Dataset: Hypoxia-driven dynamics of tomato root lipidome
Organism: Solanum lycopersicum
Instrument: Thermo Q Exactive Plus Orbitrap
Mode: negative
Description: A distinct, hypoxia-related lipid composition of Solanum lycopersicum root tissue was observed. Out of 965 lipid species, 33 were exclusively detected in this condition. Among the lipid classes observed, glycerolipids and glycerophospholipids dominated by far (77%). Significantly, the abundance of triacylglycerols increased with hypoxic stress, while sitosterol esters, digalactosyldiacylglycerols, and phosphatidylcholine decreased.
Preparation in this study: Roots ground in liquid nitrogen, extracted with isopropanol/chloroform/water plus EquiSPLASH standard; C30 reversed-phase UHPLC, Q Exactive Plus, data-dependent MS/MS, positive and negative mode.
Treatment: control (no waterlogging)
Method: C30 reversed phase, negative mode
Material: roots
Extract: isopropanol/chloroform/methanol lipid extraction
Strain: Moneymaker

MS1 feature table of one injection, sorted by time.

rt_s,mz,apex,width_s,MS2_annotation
1400,113.9875,6.3e5,9,
1403,116.9271,4.8e6,29,
1403,132.9222,2.7e6,29,
1403,100.9321,1.9e6,18,
1403,116.9195,9.3e5,12,
1403,145.9225,8.3e5,29,
1403,189.9203,7.4e5,30,
1403,115.9193,7.9e6,29,
1403,144.9223,7.4e6,29,
1403,158.9744,7.3e6,30,
1403,212.9103,1.6e6,15,
1403,117.9350,6.5e5,29,
1403,117.9273,5.6e5,29,
1407,116.9198,6.6e5,4,
1408,113.9875,6.3e5,18,
1409,116.9199,5.9e5,2,
1411,840.6489,8.1e5,9,C48H92NO8P [M-H]-
1413,116.9198,6.1e5,3,
1418,100.9322,1.4e6,5,
1419,116.9197,7.7e5,5,
1420,100.9321,1.5e6,4,
1421,226.9781,1.2e6,12,
1421,116.9195,8.0e5,5,
1429,859.6670,1.4e6,9,
1430,860.6704,7.9e5,8,
1430,116.9271,8.3e5,4,
1437,226.9780,1.3e6,24,
1440,117.9349,5.3e5,8,
1441,112.9842,2.9e7,12,
1441,100.9321,1.4e6,19,
1441,145.9224,6.9e5,25,
1441,189.9203,5.6e5,26,
1442,212.9103,1.8e6,23,
1442,116.9198,6.7e5,3,
1443,112.9842,2.8e7,58,
1443,144.9222,5.9e6,25,
1443,116.9195,7.2e5,9,
1449,115.9193,6.4e6,26,
1449,116.9271,4.0e6,26,
1449,132.9222,2.2e6,26,
1449,117.9350,5.7e5,10,
1451,116.9196,6.0e5,3,
1462,854.6645,8.3e5,7,C49H94NO8P [M-H]-
1467,113.9875,5.7e5,10,
1472,113.9875,6.2e5,7,
1473,100.9321,1.1e6,61,
1473,212.9103,1.4e6,35,
1474,226.9780,1.1e6,33,
1475,116.9195,5.9e5,6,
1476,113.9875,6.1e5,11,
1479,116.9195,5.2e5,7,
1481,116.9271,3.0e6,19,
1496,248.9603,6.2e5,15,
1505,134.8934,7.6e5,18,
1518,641.5880,5.6e5,6,
1528,248.9603,7.5e5,22,
1531,113.9875,6.9e5,35,
1531,116.9195,5.9e5,12,
1532,116.9271,3.5e6,34,
1544,116.9195,5.2e5,8,
1545,100.9322,1.1e6,22,
1547,116.9271,3.9e6,20,
1547,116.9195,6.0e5,6,
1547,117.9350,5.5e5,16,
1554,248.9603,3.0e6,11,
1554,197.9625,1.1e6,10,
1563,100.9321,1.2e6,30,
1563,113.9875,7.1e5,8,
1563,116.9199,5.6e5,3,
1564,116.9195,5.8e5,5,
1567,134.8935,5.4e5,6,
1573,116.9195,5.3e5,9,
1583,117.9350,5.3e5,38,
1583,100.9322,1.1e6,21,
1583,116.9195,6.2e5,11,
1584,112.9842,3.2e7,397,
1584,116.9271,3.7e6,43,
1584,145.9225,5.9e5,156,
1593,271.0160,1.3e6,12,
1594,248.9602,5.2e6,11,
1594,197.9625,1.5e6,11,
1594,180.9722,6.8e5,10,
1597,941.7452,8.7e5,5,
1597,113.9875,6.0e5,12,
1603,116.9195,5.7e5,26,
1608,248.9602,4.3e6,7,
1608,197.9625,1.1e6,6,
1618,116.9271,3.8e6,32,
1618,100.9321,1.0e6,36,
1618,113.9875,7.0e5,22,
1618,116.9195,5.9e5,11,
1623,248.9602,6.6e6,8,
1623,197.9625,1.3e6,8,
1632,116.9271,3.3e6,5,
1632,113.9875,6.7e5,14,
1639,116.9271,3.2e6,11,
1643,969.7765,6.6e5,5,
1649,113.9875,6.6e5,17,
1651,132.9222,1.4e6,11,
1656,113.9875,6.7e5,6,
